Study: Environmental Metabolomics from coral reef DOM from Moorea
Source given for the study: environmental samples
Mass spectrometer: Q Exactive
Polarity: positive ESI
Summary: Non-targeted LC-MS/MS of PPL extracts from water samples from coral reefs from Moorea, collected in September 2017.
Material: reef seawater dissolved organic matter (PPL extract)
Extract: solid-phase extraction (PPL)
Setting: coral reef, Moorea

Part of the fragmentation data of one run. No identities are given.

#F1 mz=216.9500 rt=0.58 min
80.9480, 100; 90.9767, 27

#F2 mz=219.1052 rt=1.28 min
79.0544, 6; 81.0699, 5; 83.0492, 15; 85.0649, 55; 87.0442, 7; 93.0701, 5; 95.0491, 6; 97.0648, 69; 101.0234, 9; 101.0598, 40; 107.0490, 3; 111.0443, 4; 111.0804, 7; 115.0390, 27; 115.0754, 100; 125.0598, 50; 127.0754, 5; 129.0547, 15; 135.0474, 16; 139.0753, 13; 145.1011, 4; 157.0860, 62; 159.0440, 3; 159.0652, 6; 159.0805, 4; 173.0958, 4; 202.1231, 4; 219.1032, 100

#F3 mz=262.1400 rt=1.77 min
126.0547, 1; 188.1069, 1; 192.1021, 1; 202.1232, 1; 212.0918, 3; 215.9837, 1; 216.1018, 2; 216.1381, 1; 217.1346, 1; 218.1178, 1; 230.1023, 1; 244.0965, 1; 244.1344, 2; 262.1439, 100

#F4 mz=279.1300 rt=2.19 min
81.0337, 5; 83.0493, 14; 85.0285, 5; 86.0965, 6; 87.0442, 53; 89.0597, 11; 91.0542, 8; 95.0491, 5; 99.0441, 27; 111.0441, 28; 116.0707, 100; 119.0489, 6; 120.0808, 12; 129.0547, 10; 131.0701, 10; 132.0659, 10; 136.0758, 99; 149.0233, 16; 155.0704, 22; 173.0809, 9; 216.1034, 6; 217.1089, 7; 233.1304, 13; 234.1127, 7; 235.1440, 8; 261.0887, 9; 261.1234, 39; 262.1063, 11

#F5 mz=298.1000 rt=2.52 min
136.0619, 100

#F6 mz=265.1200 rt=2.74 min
84.0810, 2; 86.0966, 5; 192.1019, 3; 201.1056, 2; 203.1183, 7; 204.1020, 2; 219.1162, 4; 220.1336, 3; 221.1284, 17; 229.0974, 35; 247.1078, 60; 247.1443, 16; 247.9649, 5; 248.0912, 4; 248.1288, 3; 265.1187, 100

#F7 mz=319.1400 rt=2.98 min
84.0808, 1; 86.0966, 1; 120.0806, 1; 133.1010, 1; 136.0754, 1; 211.0863, 1; 261.1309, 15; 273.1225, 1; 287.1037, 1; 301.1173, 2; 301.1534, 1; 319.1355, 100

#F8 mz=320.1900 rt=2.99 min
84.0445, 1; 84.0810, 2; 86.0964, 2; 111.0440, 1; 120.0809, 1; 124.0756, 1; 129.1024, 1; 136.0758, 1; 168.1011, 1; 173.0926, 1; 178.0862, 1; 206.0498, 1; 214.1226, 1; 225.0756, 1; 239.0913, 1; 257.1006, 1; 262.1339, 2; 267.0857, 1; 267.1227, 1; 274.1807, 1; 275.1385, 1; 285.0958, 1; 302.1051, 1; 302.1417, 2; 302.1806, 2; 303.1020, 1; 303.1347, 1; 320.1857, 100

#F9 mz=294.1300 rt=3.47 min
86.0966, 4; 202.1229, 3; 216.1017, 3; 230.1176, 19; 248.1275, 11; 258.1121, 8; 262.1057, 4; 276.1225, 100; 294.1334, 66

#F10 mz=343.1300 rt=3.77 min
86.0966, 9; 89.0598, 4; 95.0491, 4; 109.0647, 4; 119.0857, 4; 123.0803, 4; 145.1012, 4; 154.0865, 5; 159.0808, 4; 161.0963, 4; 173.0965, 4; 177.0905, 5; 187.1114, 4; 191.1071, 5; 201.0914, 4; 205.0848, 4; 213.0670, 9; 219.1020, 5; 233.1163, 5; 261.1125, 7; 279.1210, 6; 280.1194, 5; 289.1066, 5; 307.1171, 9; 308.1158, 7; 325.1185, 8; 326.1239, 11; 343.1297, 100

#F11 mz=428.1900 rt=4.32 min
86.0966, 27; 201.0914, 24; 241.1234, 28; 269.1169, 26; 273.1125, 32; 283.1326, 27; 287.0918, 25; 287.1277, 38; 301.1069, 42; 301.1435, 37; 311.1278, 33; 315.1220, 37; 319.1172, 37; 329.1013, 34; 329.1384, 76; 333.1342, 39; 347.1122, 63; 347.1497, 78; 351.1447, 25; 357.1335, 50; 365.1231, 52; 365.1611, 39; 375.1063, 55; 375.1445, 100; 393.1171, 98; 393.1557, 100; 411.1278, 46; 411.1761, 47

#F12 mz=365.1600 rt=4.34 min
86.0965, 30; 107.0855, 30; 119.0857, 41; 157.1008, 38; 159.0804, 31; 159.1175, 30; 185.0963, 35; 199.1122, 38; 211.1120, 37; 213.0908, 34; 213.1275, 31; 215.1073, 33; 241.1224, 52; 245.1166, 37; 255.1021, 32; 255.1381, 40; 273.1109, 43; 283.1323, 49; 287.1316, 36; 301.1089, 38; 301.1436, 70; 319.1174, 40; 319.1515, 36; 329.1391, 72; 333.1055, 31; 333.1435, 52; 347.1151, 60; 347.1555, 100

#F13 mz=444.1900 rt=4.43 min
86.0965, 31; 243.1020, 22; 257.1179, 21; 271.1326, 16; 285.1118, 28; 299.1272, 33; 303.1221, 26; 313.1066, 18; 317.1020, 18; 317.1384, 29; 321.1324, 16; 327.1229, 23; 331.1176, 27; 335.1121, 20; 345.1334, 51; 349.1281, 35; 359.1126, 20; 363.1057, 20; 363.1439, 56; 373.1277, 35; 377.1230, 21; 381.1098, 20; 381.1581, 34; 391.0994, 17; 391.1388, 68; 409.1121, 17; 409.1512, 100; 427.1649, 32

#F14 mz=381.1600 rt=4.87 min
157.1013, 37; 173.0962, 47; 183.1170, 32; 185.1326, 38; 187.1118, 33; 201.0911, 31; 213.1274, 33; 215.1070, 44; 229.1228, 57; 243.1013, 32; 243.1378, 41; 253.1232, 31; 257.1172, 65; 271.1328, 56; 275.1279, 44; 278.1775, 67; 285.1126, 35; 289.1442, 37; 299.1276, 64; 303.1232, 41; 317.1391, 100; 335.1497, 51; 337.1920, 57; 345.1339, 73; 345.1706, 38; 349.1368, 36; 363.1432, 93; 381.1562, 73

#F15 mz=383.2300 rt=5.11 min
135.0804, 7; 187.1115, 7; 189.0925, 7; 199.1116, 7; 201.0905, 7; 215.1074, 7; 217.1222, 7; 227.1071, 7; 231.1026, 7; 241.1223, 8; 245.1168, 7; 259.1324, 8; 273.1476, 8; 287.1283, 10; 291.1242, 7; 295.1810, 8; 301.1437, 11; 305.1020, 8; 305.1391, 8; 319.1181, 8; 319.1545, 12; 329.1387, 7; 347.1500, 12; 348.1511, 9; 351.2074, 11; 365.1613, 14; 366.1606, 11; 383.2342, 100

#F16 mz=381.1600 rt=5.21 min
107.0856, 34; 157.1014, 37; 161.0963, 36; 171.1172, 35; 173.0964, 41; 183.1167, 34; 187.1120, 44; 189.0908, 35; 197.1327, 34; 199.1117, 36; 215.1072, 51; 229.1223, 52; 243.1014, 49; 243.1382, 41; 257.1170, 59; 257.1540, 33; 271.1333, 59; 275.1279, 41; 285.1122, 47; 289.1435, 40; 299.1275, 69; 299.1638, 36; 303.1229, 56; 317.1390, 88; 335.1503, 57; 345.1336, 67; 345.1710, 52; 363.1425, 100

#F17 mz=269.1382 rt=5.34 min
81.0701, 20; 93.0699, 24; 97.0648, 21; 107.0855, 33; 109.0648, 19; 119.0856, 23; 121.1013, 24; 123.0802, 24; 125.0598, 25; 125.0960, 19; 126.1026, 47; 127.0753, 21; 135.0805, 21; 145.1011, 24; 149.0961, 25; 163.1117, 21; 165.0909, 19; 167.0705, 38; 167.1066, 36; 173.0965, 20; 177.0911, 24; 191.1067, 52; 205.1223, 45; 209.1171, 94; 223.1320, 43; 233.1173, 36; 251.1273, 96; 269.1363, 100

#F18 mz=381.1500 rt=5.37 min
109.0649, 32; 119.0854, 33; 157.1014, 35; 171.1168, 39; 173.0958, 33; 211.1123, 35; 215.1072, 44; 229.1226, 42; 239.1075, 34; 243.1379, 39; 257.1173, 65; 271.1331, 60; 275.1280, 38; 285.1121, 39; 285.1481, 32; 289.1433, 47; 299.1276, 57; 299.1637, 39; 303.1230, 45; 317.1386, 81; 317.1749, 37; 335.1487, 53; 345.1328, 45; 345.1700, 55; 349.1310, 37; 363.1443, 82; 363.1818, 49; 381.1528, 100

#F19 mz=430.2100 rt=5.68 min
229.1223, 32; 257.1174, 31; 261.1119, 29; 271.1328, 33; 275.1277, 33; 289.1431, 34; 299.1272, 39; 303.1223, 35; 307.1531, 28; 317.1017, 30; 317.1384, 47; 321.1335, 41; 331.1171, 32; 331.1537, 52; 335.1120, 32; 335.1483, 46; 349.1282, 36; 349.1646, 59; 353.1591, 35; 359.1487, 41; 363.1440, 37; 367.1360, 39; 367.1781, 38; 377.1136, 31; 377.1613, 75; 381.1565, 43; 395.1315, 50; 395.1702, 100

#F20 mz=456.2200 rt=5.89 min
113.0598, 42; 287.1281, 34; 297.1482, 31; 301.1427, 39; 311.1268, 32; 315.1221, 47; 315.1585, 35; 329.1385, 41; 343.1169, 31; 343.1548, 38; 347.1488, 30; 357.1329, 43; 357.1696, 51; 361.1266, 39; 361.1676, 41; 375.1424, 53; 375.1813, 64; 385.1666, 37; 389.1626, 32; 393.1485, 42; 393.2002, 31; 403.1359, 39; 403.1789, 76; 407.1787, 33; 421.1453, 71; 421.1952, 100; 439.1474, 37; 447.3470, 36

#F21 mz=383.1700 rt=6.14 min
83.0493, 15; 95.0492, 15; 107.0856, 15; 109.0649, 19; 121.0649, 18; 123.0805, 18; 133.1013, 17; 135.0804, 19; 145.1016, 15; 157.1011, 19; 159.1171, 18; 171.1168, 18; 217.1224, 19; 231.1378, 19; 241.1226, 15; 245.1169, 17; 255.1379, 16; 259.1333, 24; 273.1489, 18; 287.1279, 28; 301.1435, 21; 305.1386, 23; 319.1540, 23; 347.1490, 20; 348.1519, 20; 365.1582, 27; 366.1617, 22; 383.1652, 100

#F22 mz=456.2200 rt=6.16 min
105.0698, 35; 255.1379, 36; 297.1480, 43; 311.1271, 38; 315.1592, 47; 329.1385, 40; 329.1748, 34; 343.1166, 37; 343.1545, 54; 347.1489, 34; 357.1700, 70; 361.1250, 40; 361.1662, 52; 371.1493, 44; 375.1389, 61; 375.1838, 60; 379.1358, 34; 385.1646, 45; 389.1625, 40; 393.1491, 50; 403.1767, 94; 407.1242, 37; 421.1455, 69; 421.1939, 100; 439.1551, 36; 439.1984, 41; 447.3458, 40; 456.2204, 36

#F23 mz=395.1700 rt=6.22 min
109.0649, 42; 119.0855, 40; 133.1015, 38; 145.1014, 47; 157.1013, 40; 171.1174, 42; 173.0962, 45; 185.1321, 37; 187.1121, 40; 203.1072, 37; 211.1121, 46; 213.1281, 37; 215.1068, 46; 229.1227, 42; 243.1381, 52; 253.1229, 42; 257.1170, 41; 257.1548, 46; 271.1331, 73; 285.1486, 63; 289.1434, 48; 299.1278, 62; 313.1428, 56; 317.1387, 60; 331.1537, 80; 359.1490, 64; 377.1570, 87; 395.1644, 100

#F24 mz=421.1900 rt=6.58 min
81.0704, 16; 93.0700, 17; 107.0855, 20; 109.0649, 20; 119.0856, 24; 121.1013, 17; 135.0807, 20; 137.0596, 18; 145.1011, 18; 147.0800, 18; 157.1015, 16; 159.1172, 17; 161.0961, 20; 183.1170, 19; 203.1068, 16; 213.1275, 17; 237.1288, 17; 241.1234, 18; 255.1381, 17; 297.1481, 20; 311.1638, 17; 315.1585, 18; 325.1447, 16; 343.1541, 23; 357.1704, 26; 385.1632, 27; 403.1721, 31; 421.1845, 100

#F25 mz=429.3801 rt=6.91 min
81.0699, 13; 93.0699, 13; 95.0492, 9; 95.0855, 13; 97.0648, 9; 105.0699, 8; 107.0857, 14; 109.0650, 9; 109.1012, 8; 119.0856, 12; 121.1011, 9; 123.0803, 9; 135.0802, 9; 145.1015, 8; 147.0806, 9; 149.0963, 9; 154.1591, 11; 165.0909, 12; 169.1013, 9; 185.0961, 8; 191.1067, 9; 239.1461, 14; 311.2326, 12; 342.3007, 10; 376.1819, 9; 394.1942, 12; 411.1819, 9; 429.3795, 100

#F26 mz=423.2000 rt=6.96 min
93.0698, 17; 95.0493, 16; 95.0855, 15; 107.0855, 20; 109.0649, 21; 121.1015, 15; 123.0801, 14; 133.1012, 16; 135.0807, 16; 149.0963, 13; 159.1170, 13; 161.0963, 15; 171.1168, 13; 189.0907, 14; 215.1076, 16; 225.1276, 13; 228.1312, 14; 285.1482, 14; 299.1647, 16; 307.2370, 13; 327.1588, 24; 341.1745, 13; 345.1691, 15; 359.1853, 16; 387.1795, 25; 388.2041, 20; 405.1935, 27; 423.2005, 100

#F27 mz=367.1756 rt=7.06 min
81.0701, 31; 95.0856, 34; 107.0855, 46; 119.0855, 38; 121.1011, 32; 145.1013, 35; 149.0962, 33; 157.1011, 32; 161.0965, 31; 171.1165, 32; 173.0959, 34; 187.1119, 39; 201.1275, 35; 217.1220, 35; 229.1229, 47; 243.1376, 50; 271.1329, 40; 289.1435, 45; 303.1593, 48; 317.1383, 31; 321.1699, 38; 331.1531, 42; 332.1570, 36; 335.1475, 44; 349.1646, 59; 349.2018, 36; 350.1670, 39; 367.1723, 100

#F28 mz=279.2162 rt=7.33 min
81.0700, 35; 89.0598, 80; 93.0699, 38; 105.0698, 44; 107.0857, 41; 111.0806, 36; 115.1118, 100; 119.0856, 44; 121.1013, 36; 131.0856, 44; 133.1011, 46; 143.0887, 62; 145.1011, 51; 149.0233, 52; 159.0805, 41; 159.1168, 58; 161.0962, 38; 173.0963, 49; 173.1329, 44; 173.1538, 53; 175.1123, 51; 187.1119, 46; 201.1278, 45; 219.1024, 41; 219.1381, 52; 233.1538, 53; 261.1108, 40; 261.1487, 91

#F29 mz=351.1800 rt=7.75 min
95.0854, 43; 105.0699, 40; 107.0856, 53; 109.1014, 39; 121.1012, 40; 133.1011, 48; 135.0804, 43; 145.1011, 42; 157.1011, 48; 159.1170, 50; 171.1171, 47; 175.1116, 39; 217.1225, 42; 227.1433, 42; 231.1385, 45; 245.1537, 42; 255.1382, 41; 259.1695, 44; 273.1484, 65; 287.1639, 61; 287.2000, 55; 305.1740, 45; 315.1582, 61; 315.1954, 62; 319.1534, 40; 333.1690, 81; 333.2057, 51; 351.1763, 100

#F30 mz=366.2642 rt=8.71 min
79.0545, 5; 81.0701, 9; 85.0286, 100; 86.0966, 7; 93.0700, 8; 95.0856, 10; 107.0856, 7; 109.1013, 6; 119.0856, 4; 121.1013, 12; 131.0858, 3; 133.1014, 3; 144.1021, 5; 145.1012, 5; 149.0962, 4; 157.0499, 5; 161.1328, 3; 163.1482, 6; 187.1482, 6; 201.1120, 3; 217.1226, 3; 331.1902, 3; 348.2611, 3; 366.2668, 93

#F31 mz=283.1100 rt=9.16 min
185.0711, 8; 223.0869, 92; 251.0816, 100; 265.1801, 4; 283.1076, 90

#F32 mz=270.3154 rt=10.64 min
172.1120, 7; 212.1434, 11; 214.1590, 100; 270.3152, 78

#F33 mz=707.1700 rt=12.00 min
91.0573, 44; 109.1008, 11; 189.7793, 8; 301.0591, 12; 302.0609, 14; 357.0683, 16; 358.0717, 14; 359.0686, 9; 363.0227, 9; 428.1346, 8; 432.0899, 10; 587.4095, 100; 704.1240, 9

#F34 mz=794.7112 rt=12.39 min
76.8819, 1; 85.0229, 1; 123.0246, 1; 166.8907, 1; 345.7045, 1; 457.3768, 20; 513.4380, 21; 625.0540, 1; 794.7111, 100

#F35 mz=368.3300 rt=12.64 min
90.9764, 2; 118.0864, 10; 336.2673, 2; 368.3300, 100

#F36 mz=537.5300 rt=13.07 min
81.0701, 4; 93.0701, 4; 94.0653, 11; 95.0856, 3; 121.1015, 3; 250.2528, 5; 251.2564, 4; 256.2629, 5; 257.2664, 3; 262.2530, 90; 263.2563, 100; 280.2634, 10; 281.2664, 10; 281.2954, 7; 282.2790, 22; 299.3056, 7; 501.4875, 5; 519.4963, 14

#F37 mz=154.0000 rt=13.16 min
84.9598, 72; 89.0021, 35; 89.9507, 18; 89.9623, 12; 90.0007, 77; 90.9477, 4; 98.0072, 13; 99.0060, 41; 99.9869, 11; 101.0113, 61; 102.9704, 18; 110.0162, 15; 112.9667, 100; 113.0164, 14; 113.9638, 21; 117.9597, 11; 117.9973, 10; 118.9435, 4; 119.9572, 20; 120.9809, 11; 130.9669, 7; 130.9775, 54; 130.9890, 26; 131.9741, 11; 135.9704, 7; 137.9677, 12; 141.9587, 8; 148.9769, 11

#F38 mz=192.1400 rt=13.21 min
100.0756, 6; 119.0492, 100; 123.9646, 3; 128.0194, 11; 192.1384, 89

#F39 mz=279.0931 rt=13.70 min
80.9479, 5; 83.0494, 1; 84.9597, 2; 131.0854, 1; 133.1009, 1; 145.1009, 1; 149.0234, 15; 149.0963, 1; 159.0798, 1; 159.1170, 1; 173.0966, 1; 177.0912, 1; 191.0698, 1; 191.1069, 1; 205.1226, 1; 215.1063, 1; 219.0572, 24; 219.1004, 1; 223.0752, 1; 233.1168, 1; 233.1555, 1; 234.1127, 1; 237.9082, 9; 255.8765, 3; 255.9190, 1; 261.1118, 1; 261.1492, 1; 279.0933, 100
